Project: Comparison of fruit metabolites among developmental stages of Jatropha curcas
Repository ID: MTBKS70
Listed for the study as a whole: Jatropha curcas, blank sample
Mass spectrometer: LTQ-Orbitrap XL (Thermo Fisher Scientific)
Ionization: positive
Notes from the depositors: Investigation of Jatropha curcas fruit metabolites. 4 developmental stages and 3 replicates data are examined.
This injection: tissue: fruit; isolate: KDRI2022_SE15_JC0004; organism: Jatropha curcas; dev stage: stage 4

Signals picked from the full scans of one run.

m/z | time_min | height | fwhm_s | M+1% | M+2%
144.605 | 9.53 | 9.1e4 | 7 | - | -
328.089 | 9.53 | 8.5e4 | 9 | - | -
286.150 | 9.53 | 7.8e4 | 9 | - | -
220.118 | 9.53 | 6.8e4 | 5 | - | -
192.087 | 9.53 | 6.6e4 | 5 | - | -
269.123 | 9.53 | 6.3e4 | 9 | - | -
159.113 | 9.53 | 5.2e4 | 12 | - | -
239.113 | 9.53 | 4.1e4 | 14 | - | -
174.076 | 9.53 | 3.8e4 | 12 | - | -
218.102 | 9.55 | 2.9e5 | 7 | - | -
247.129 | 9.55 | 1.9e5 | 5 | - | -
117.055 | 9.55 | 1.7e5 | 7 | - | -
189.124 | 9.55 | 1.6e5 | 7 | - | -
206.066 | 9.55 | 9.5e4 | 7 | - | -
152.071 | 9.55 | 9.1e4 | 5 | - | -
147.065 | 9.55 | 6.3e4 | 7 | - | -
231.098 | 9.55 | 6.2e4 | 7 | - | -
256.139 | 9.55 | 3.9e4 | 16 | - | -
187.108 | 9.55 | 3.9e4 | 9 | - | -
907.432 | 9.58 | 6.9e4 | 49 | - | -
124.039 | 9.58 | 6.7e4 | 7 | - | -
282.169 | 9.58 | 6.2e4 | 7 | - | -
264.071 | 9.58 | 4.3e4 | 7 | - | -
139.050 | 9.61 | 2.0e5 | 7 | - | -
350.181 | 9.61 | 6.7e4 | 9 | - | -
613.276 | 9.61 | 4.1e4 | 45 | - | -
188.731 | 9.61 | 3.3e4 | 104 | - | -
187.024 | 9.64 | 1.7e5 | 9 | - | -
169.013 | 9.64 | 1.2e5 | 9 | - | -
242.990 | 9.64 | 1.1e5 | 9 | - | -
314.021 | 9.64 | 6.6e4 | 9 | - | -
227.016 | 9.64 | 6.4e4 | 9 | - | -
205.034 | 9.64 | 6.3e4 | 9 | - | -
113.023 | 9.64 | 6.3e4 | 7 | - | -
176.128 | 9.64 | 4.2e4 | 9 | - | -
157.013 | 9.67 | 2.0e5 | 12 | - | -
210.056 | 9.67 | 1.2e5 | 10 | - | -
139.003 | 9.67 | 6.2e4 | 10 | - | -
677.285 | 9.67 | 4.9e4 | 23 | - | -
1002.442 | 9.67 | 4.5e4 | 7 | - | -
175.020 | 9.67 | 4.2e4 | 14 | - | -
175.027 | 9.67 | 3.7e4 | 14 | - | -
404.035 | 9.70 | 3.7e5 | 10 | 9 | -
173.056 | 9.70 | 2.3e5 | 10 | - | -
402.088 | 9.70 | 2.3e5 | 12 | 14 | -
238.092 | 9.70 | 2.2e5 | 16 | - | -
500.048 | 9.70 | 1.7e5 | 10 | 39 | -
308.523 | 9.70 | 1.6e5 | 19 | - | -
599.058 | 9.70 | 1.5e5 | 16 | 22 | -
411.023 | 9.70 | 1.5e5 | 21 | - | -
793.074 | 9.70 | 1.5e5 | 14 | 35 | -
621.053 | 9.70 | 1.4e5 | 16 | 20 | -
274.092 | 9.70 | 1.1e5 | 14 | - | -
631.008 | 9.70 | 1.1e5 | 14 | 17 | -
807.063 | 9.70 | 7.1e4 | 14 | 30 | -
786.142 | 9.70 | 5.3e4 | 10 | - | -
224.076 | 9.70 | 4.7e4 | 10 | - | -
596.062 | 9.70 | 4.7e4 | 12 | - | -
178.036 | 9.70 | 4.6e4 | 216 | - | -
440.981 | 9.70 | 4.6e4 | 14 | - | -
703.092 | 9.70 | 4.3e4 | 10 | - | -
409.031 | 9.70 | 4.3e4 | 19 | - | -
799.105 | 9.70 | 4.0e4 | 7 | - | -
116.071 | 9.70 | 3.7e4 | 24 | - | -
199.237 | 9.70 | 3.6e4 | 23 | - | -
177.028 | 9.70 | 3.4e4 | 14 | - | -
346.124 | 9.73 | 7.5e4 | 10 | - | -
985.101 | 9.73 | 4.3e4 | 10 | - | -
535.270 | 9.73 | 4.2e4 | 28 | - | -
321.093 | 9.73 | 3.9e4 | 9 | - | -
289.060 | 9.73 | 3.6e4 | 10 | - | -
188.725 | 9.73 | 3.3e4 | 111 | - | -
615.035 | 9.76 | 1.3e5 | 45 | - | -
145.513 | 9.79 | 1.0e5 | 15 | - | -
394.171 | 9.79 | 8.8e4 | 46 | - | -
175.090 | 9.79 | 6.2e4 | 335 | - | -
235.170 | 9.79 | 4.0e4 | 134 | - | -
612.607 | 9.82 | 1.0e5 | 11 | 79 | -
149.032 | 9.82 | 3.5e4 | 43 | - | -
235.003 | 9.82 | 3.4e4 | 58 | - | -
397.056 | 9.85 | 7.5e4 | 15 | - | -
351.014 | 9.85 | 5.6e4 | 13 | - | -
207.134 | 9.85 | 4.6e4 | 20 | - | -
369.079 | 9.85 | 3.4e4 | 13 | - | -
309.022 | 9.88 | 2.0e5 | 15 | - | -
160.060 | 9.88 | 5.8e4 | 17 | - | -
213.149 | 9.88 | 5.6e4 | 67 | - | -
383.145 | 9.88 | 5.0e4 | 9 | - | -
312.980 | 9.91 | 4.9e4 | 15 | - | -
279.232 | 9.91 | 3.3e4 | 40 | - | -
127.039 | 9.94 | 2.4e5 | 31 | - | -
199.181 | 9.94 | 7.7e4 | 471 | - | -
269.247 | 9.94 | 6.0e4 | 255 | - | -
415.449 | 9.94 | 5.6e4 | 13 | - | -
176.013 | 9.94 | 5.2e4 | 28 | - | -
158.081 | 9.94 | 4.0e4 | 35 | - | -
153.016 | 9.94 | 3.8e4 | 9 | - | -
188.092 | 9.97 | 2.6e5 | 17 | 7 | -
206.066 | 9.97 | 8.6e4 | 13 | - | -
201.993 | 10.00 | 1.2e5 | 126 | - | -
206.012 | 10.00 | 7.8e4 | 15 | - | -
206.102 | 10.04 | 2.0e5 | 21 | - | -
144.066 | 10.07 | 3.9e4 | 22 | - | -
221.024 | 10.10 | 8.1e4 | 71 | - | -
297.242 | 10.10 | 6.2e4 | 469 | - | -
137.133 | 10.10 | 5.3e4 | 58 | - | -
199.133 | 10.10 | 4.9e4 | 121 | - | -
279.159 | 10.10 | 4.0e4 | 61 | - | -
176.055 | 10.13 | 7.4e4 | 15 | - | -
154.086 | 10.16 | 3.6e5 | 11 | 11 | -
137.060 | 10.16 | 9.2e4 | 13 | - | -
215.139 | 10.19 | 7.3e4 | 20 | - | -
224.055 | 10.22 | 1.9e5 | 13 | - | -
403.135 | 10.22 | 9.9e4 | 13 | - | -
386.108 | 10.22 | 8.8e4 | 11 | - | -
235.186 | 10.22 | 6.0e4 | 67 | - | -
437.345 | 10.22 | 3.8e4 | 82 | - | -
259.092 | 10.25 | 6.5e4 | 9 | - | -
264.048 | 10.25 | 5.8e4 | 15 | - | -
153.016 | 10.25 | 3.6e4 | 32 | - | -
133.515 | 10.28 | 3.9e4 | 11 | - | -
121.120 | 10.28 | 3.8e4 | 17 | - | -
371.316 | 10.31 | 5.8e4 | 411 | - | -
246.019 | 10.31 | 4.9e4 | 17 | - | -
170.081 | 10.38 | 8.9e4 | 9 | - | -
411.951 | 10.38 | 6.9e4 | 71 | - | -
234.061 | 10.41 | 6.8e4 | 15 | - | -
548.597 | 10.41 | 4.4e4 | 13 | - | -
297.039 | 10.41 | 3.3e4 | 47 | - | -
411.700 | 10.44 | 8.6e4 | 49 | - | -
235.175 | 10.44 | 5.9e4 | 48 | - | -
1148.760 | 10.47 | 3.3e4 | 94 | - | -
611.287 | 10.50 | 1.5e5 | 771 | - | -
186.076 | 10.50 | 8.4e4 | 28 | - | -
120.024 | 10.50 | 7.9e4 | 120 | - | -
174.076 | 10.53 | 1.7e5 | 15 | - | -
357.045 | 10.53 | 1.0e5 | 13 | - | -
119.107 | 10.60 | 1.3e5 | 151 | - | -
182.985 | 10.60 | 9.8e4 | 171 | - | -
1140.655 | 10.60 | 6.2e4 | 97 | - | -
235.175 | 10.60 | 4.9e4 | 39 | - | -
121.120 | 10.60 | 3.9e4 | 54 | - | -
553.929 | 10.60 | 3.4e4 | 9 | - | -
308.081 | 10.63 | 4.9e4 | 11 | - | -
235.076 | 10.63 | 3.4e4 | 73 | - | -
436.342 | 10.66 | 9.4e4 | 146 | - | -
155.107 | 10.66 | 5.5e4 | 240 | - | -
578.596 | 10.66 | 3.7e4 | 17 | - | -
613.159 | 10.66 | 3.5e4 | 11 | - | -
154.050 | 10.66 | 3.4e4 | 11 | - | -
127.039 | 10.69 | 2.2e5 | 36 | - | -
163.133 | 10.69 | 1.5e5 | 592 | - | -
563.933 | 10.69 | 8.4e4 | 19 | - | -
190.995 | 10.69 | 6.7e4 | 143 | - | -
415.449 | 10.69 | 5.5e4 | 15 | - | -
235.169 | 10.69 | 3.9e4 | 38 | - | -
178.036 | 10.69 | 3.8e4 | 64 | - | -
204.992 | 10.69 | 3.5e4 | 28 | - | -
415.699 | 10.72 | 4.5e4 | 9 | - | -
141.091 | 10.72 | 4.1e4 | 39 | - | -
195.063 | 10.75 | 1.3e5 | 241 | - | -
236.089 | 10.75 | 6.1e4 | 268 | - | -
153.016 | 10.78 | 4.8e4 | 17 | - | -
281.247 | 10.82 | 6.6e4 | 455 | - | -
151.039 | 10.82 | 3.3e4 | 92 | - | -
394.171 | 10.85 | 6.4e4 | 11 | - | -
237.091 | 10.88 | 9.4e4 | 90 | - | -
553.261 | 10.88 | 8.0e4 | 19 | 78 | -
328.321 | 10.88 | 8.0e4 | 144 | 27 | -
444.171 | 10.88 | 3.6e4 | 11 | - | -
127.075 | 10.88 | 3.5e4 | 68 | - | -
181.011 | 10.91 | 9.5e4 | 118 | - | -
134.987 | 10.94 | 2.8e5 | 154 | - | -
106.992 | 10.94 | 8.1e4 | 118 | - | -
412.201 | 10.94 | 6.2e4 | 7 | - | -
310.016 | 10.97 | 5.0e4 | 7 | - | -
819.415 | 11.00 | 1.2e5 | 126 | - | -
1147.757 | 11.03 | 7.0e4 | 101 | - | -
812.921 | 11.03 | 3.8e4 | 67 | - | -
563.330 | 11.07 | 6.8e4 | 47 | - | -
151.035 | 11.07 | 3.9e4 | 62 | - | -
235.187 | 11.10 | 4.1e4 | 21 | - | -
273.040 | 11.10 | 3.8e4 | 32 | - | -
125.986 | 11.13 | 9.7e4 | 158 | - | -
219.134 | 11.13 | 8.0e4 | 13 | - | -
173.117 | 11.13 | 4.6e4 | 207 | - | -
641.270 | 11.13 | 4.0e4 | 67 | - | -
626.279 | 11.13 | 4.0e4 | 191 | - | -
534.936 | 11.13 | 3.4e4 | 19 | - | -
1146.754 | 11.16 | 9.8e4 | 116 | - | -
255.120 | 11.16 | 5.7e4 | 77 | - | -
149.039 | 11.16 | 4.0e4 | 116 | - | -
283.263 | 11.19 | 3.4e5 | 673 | - | -
391.284 | 11.19 | 3.3e5 | 1079 | - | -
607.265 | 11.19 | 7.2e4 | 120 | 33 | -
235.185 | 11.19 | 6.5e4 | 126 | - | -
578.596 | 11.19 | 5.7e4 | 8 | 63 | -
269.211 | 11.19 | 4.6e4 | 45 | - | -
223.058 | 11.22 | 1.7e5 | 253 | - | -
394.171 | 11.22 | 9.8e4 | 13 | - | -
